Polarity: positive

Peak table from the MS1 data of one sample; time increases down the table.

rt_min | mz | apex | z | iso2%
17.08 | 217.112 | 7.0e1 | - | -
17.08 | 313.240 | 6.3e1 | - | -
17.08 | 920.721 | 5.8e1 | - | -
17.08 | 402.298 | 5.8e1 | - | -
17.09 | 461.383 | 1.8e2 | - | -
17.09 | 339.352 | 1.7e2 | - | -
17.09 | 437.384 | 1.6e2 | - | -
17.09 | 500.414 | 1.3e2 | - | -
17.09 | 513.423 | 1.3e2 | - | -
17.09 | 700.667 | 1.2e2 | - | -
17.09 | 696.626 | 1.1e2 | - | -
17.09 | 556.579 | 9.5e1 | - | -
17.09 | 653.677 | 9.1e1 | - | -
17.09 | 433.351 | 9.1e1 | - | -
17.09 | 458.369 | 8.1e1 | - | -
17.09 | 610.191 | 7.3e1 | - | -
17.09 | 427.400 | 7.2e1 | - | -
17.10 | 511.501 | 1.6e2 | - | -
17.10 | 568.473 | 1.5e2 | - | -
17.10 | 436.390 | 1.5e2 | - | -
17.10 | 697.589 | 1.2e2 | - | -
17.10 | 691.677 | 1.1e2 | - | -
17.10 | 639.661 | 1.1e2 | - | -
17.10 | 716.696 | 1.0e2 | - | -
17.10 | 679.687 | 8.8e1 | - | -
17.10 | 815.631 | 7.3e1 | - | -
17.11 | 647.618 | 1.8e2 | - | -
17.11 | 666.566 | 9.4e1 | - | -
17.11 | 511.391 | 8.2e1 | - | -
17.11 | 690.559 | 6.9e1 | - | -
17.11 | 667.689 | 6.6e1 | - | -
17.11 | 770.618 | 6.2e1 | - | -
17.11 | 804.626 | 5.5e1 | - | -
17.12 | 498.504 | 1.7e2 | - | -
17.12 | 569.470 | 1.4e2 | - | -
17.12 | 669.575 | 1.4e2 | - | -
17.12 | 554.454 | 1.3e2 | - | -
17.12 | 624.536 | 1.3e2 | - | -
17.12 | 527.540 | 1.1e2 | - | -
17.12 | 659.519 | 1.1e2 | - | -
17.12 | 743.596 | 7.5e1 | - | -
17.12 | 368.318 | 7.0e1 | - | -
17.12 | 934.733 | 6.4e1 | 1 | -
17.12 | 678.683 | 1.8e2 | - | -
17.12 | 468.449 | 1.6e2 | - | -
17.12 | 405.324 | 1.6e2 | - | -
17.12 | 569.582 | 1.4e2 | - | -
17.12 | 702.542 | 1.4e2 | - | -
17.12 | 528.553 | 8.3e1 | - | -
17.12 | 432.360 | 6.8e1 | - | -
17.12 | 745.570 | 6.6e1 | - | -
17.13 | 502.428 | 1.7e2 | - | -
17.13 | 501.412 | 1.6e2 | - | -
17.13 | 497.481 | 1.5e2 | - | -
17.13 | 470.463 | 1.3e2 | - | -
17.13 | 486.407 | 1.2e2 | - | -
17.13 | 381.324 | 1.2e2 | - | -
17.13 | 335.282 | 1.2e2 | - | -
17.13 | 567.458 | 1.1e2 | - | -
17.13 | 673.638 | 1.0e2 | - | -
17.13 | 536.174 | 7.3e1 | - | -
17.13 | 431.338 | 6.8e1 | - | -
17.13 | 428.417 | 5.5e1 | - | -
17.14 | 467.429 | 1.8e2 | - | -
17.14 | 658.515 | 1.6e2 | - | -
17.14 | 666.674 | 1.4e2 | - | -
17.14 | 555.567 | 1.2e2 | - | -
17.14 | 746.581 | 1.1e2 | - | -
17.14 | 456.450 | 1.1e2 | - | -
17.14 | 570.600 | 9.0e1 | - | -
17.14 | 102.093 | 8.0e1 | - | -
17.14 | 732.721 | 7.5e1 | - | -
17.14 | 217.109 | 6.8e1 | - | -
17.15 | 503.429 | 1.8e2 | - | -
17.15 | 704.685 | 1.4e2 | - | -
17.15 | 395.338 | 1.3e2 | - | -
17.15 | 380.325 | 1.1e2 | - | -
17.15 | 383.336 | 1.1e2 | - | -
17.15 | 394.344 | 1.1e2 | - | -
17.15 | 397.343 | 1.0e2 | - | -
17.15 | 539.432 | 9.5e1 | - | -
17.15 | 581.466 | 9.4e1 | - | -
17.15 | 472.390 | 9.2e1 | - | -
17.15 | 513.525 | 8.5e1 | - | -
17.15 | 626.665 | 7.6e1 | - | -
17.15 | 795.586 | 7.0e1 | - | -
17.15 | 667.697 | 6.1e1 | - | -
17.16 | 649.626 | 1.8e2 | - | -
17.16 | 712.632 | 1.6e2 | - | -
17.16 | 583.595 | 1.5e2 | - | -
17.16 | 570.590 | 1.1e2 | - | -
17.16 | 434.376 | 9.0e1 | - | -
17.16 | 687.659 | 8.7e1 | - | -
17.16 | 694.711 | 7.9e1 | - | -
17.16 | 489.334 | 7.9e1 | - | -
17.16 | 499.515 | 5.8e1 | - | -
17.17 | 568.476 | 1.6e2 | - | -
17.17 | 659.624 | 1.3e2 | - | -
17.17 | 688.551 | 1.2e2 | - | -
17.17 | 418.337 | 7.8e1 | - | -
17.17 | 832.647 | 7.2e1 | - | -
17.17 | 146.984 | 5.8e1 | - | -
17.17 | 349.294 | 5.6e1 | - | -
17.18 | 547.496 | 1.9e2 | - | -
17.18 | 498.499 | 1.8e2 | - | -
17.18 | 583.602 | 1.3e2 | - | -
17.18 | 747.550 | 1.3e2 | - | -
17.18 | 611.634 | 1.2e2 | - | -
17.18 | 666.581 | 1.2e2 | - | -
17.18 | 553.441 | 8.1e1 | - | -
17.18 | 660.495 | 7.5e1 | - | -
17.18 | 745.580 | 7.1e1 | - | -
17.18 | 384.357 | 6.8e1 | - | -
17.18 | 371.329 | 5.7e1 | - | -
17.18 | 366.322 | 1.3e2 | - | -
17.18 | 382.334 | 9.0e1 | - | -
17.18 | 685.448 | 8.7e1 | - | -
17.18 | 444.351 | 7.0e1 | - | -
17.18 | 789.612 | 5.5e1 | - | -
17.19 | 708.519 | 1.7e2 | - | -
17.19 | 408.357 | 1.4e2 | - | -
17.19 | 675.645 | 1.3e2 | - | -
17.19 | 527.536 | 1.2e2 | - | -
17.19 | 689.543 | 1.1e2 | - | -
17.19 | 367.317 | 7.1e1 | - | -
17.19 | 402.293 | 6.7e1 | - | -
17.20 | 557.474 | 1.8e2 | - | -
17.20 | 489.413 | 1.6e2 | - | -
17.20 | 627.547 | 1.6e2 | - | -
17.20 | 637.644 | 1.5e2 | - | -
17.20 | 611.520 | 1.1e2 | - | -
17.20 | 680.477 | 1.1e2 | - | -
17.20 | 426.405 | 1.0e2 | - | -
17.20 | 458.373 | 9.0e1 | - | -
17.20 | 744.587 | 8.3e1 | - | -
17.21 | 540.441 | 1.3e2 | - | -
17.21 | 514.440 | 1.3e2 | - | -
17.21 | 554.451 | 1.1e2 | - | -
17.21 | 754.674 | 9.3e1 | - | -
17.21 | 722.642 | 7.7e1 | - | -
17.21 | 760.608 | 7.7e1 | - | -
17.21 | 497.380 | 6.2e1 | - | -
17.22 | 459.359 | 1.6e2 | - | -
17.22 | 639.547 | 1.3e2 | - | -
17.22 | 685.609 | 1.2e2 | - | -
17.22 | 425.385 | 1.2e2 | - | -
17.22 | 665.678 | 1.1e2 | - | -
17.22 | 746.569 | 1.0e2 | - | -
17.22 | 392.309 | 8.2e1 | - | -
17.23 | 599.515 | 1.8e2 | - | -
17.23 | 631.589 | 1.6e2 | - | -
17.23 | 669.578 | 1.4e2 | - | -
17.23 | 541.547 | 1.2e2 | - | -
17.23 | 471.377 | 9.3e1 | - | -
17.23 | 575.419 | 7.3e1 | - | -
17.23 | 786.636 | 5.0e1 | - | -
17.23 | 512.414 | 1.6e2 | - | -
17.23 | 641.570 | 1.5e2 | - | -
17.23 | 613.533 | 1.5e2 | - | -
17.23 | 423.356 | 1.5e2 | - | -
17.23 | 405.322 | 1.4e2 | - | -
17.23 | 704.698 | 1.3e2 | 1 | -
17.23 | 655.567 | 1.3e2 | - | -
17.23 | 420.346 | 1.3e2 | - | -
17.23 | 403.309 | 9.8e1 | - | -
17.23 | 472.383 | 9.7e1 | - | -
17.23 | 409.359 | 9.0e1 | - | -
17.23 | 412.395 | 7.1e1 | - | -
17.24 | 453.413 | 1.7e2 | - | -
17.24 | 383.339 | 9.9e1 | - | -
17.24 | 689.670 | 9.5e1 | - | -
17.24 | 717.551 | 7.8e1 | - | -
17.24 | 626.657 | 7.3e1 | - | -
17.24 | 785.619 | 5.5e1 | - | -
17.25 | 652.665 | 1.9e2 | - | -
17.25 | 583.486 | 1.3e2 | - | -
17.25 | 582.490 | 1.3e2 | - | -
17.25 | 658.505 | 1.2e2 | - | -
17.25 | 724.641 | 1.0e2 | - | -
17.25 | 759.582 | 5.7e1 | - | -
17.26 | 488.415 | 1.8e2 | - | -
17.26 | 611.626 | 1.4e2 | - | -
17.26 | 666.684 | 1.3e2 | - | -
17.26 | 625.647 | 1.0e2 | - | -
17.26 | 380.330 | 1.0e2 | - | -
17.26 | 514.536 | 8.3e1 | - | -
17.26 | 430.334 | 6.1e1 | - | -
17.26 | 413.284 | 5.8e1 | - | -
17.26 | 500.520 | 5.3e1 | - | -
17.27 | 487.391 | 1.8e2 | - | -
17.27 | 596.498 | 1.6e2 | - | -
17.27 | 568.474 | 1.3e2 | - | -
17.27 | 425.377 | 1.3e2 | - | -
17.27 | 435.368 | 1.2e2 | - | -
17.27 | 569.588 | 1.1e2 | - | -
17.27 | 528.555 | 7.7e1 | - | -
17.28 | 459.363 | 1.5e2 | - | -
17.28 | 474.401 | 1.5e2 | - | -
17.28 | 437.380 | 1.5e2 | - | -
17.28 | 417.319 | 1.4e2 | - | -
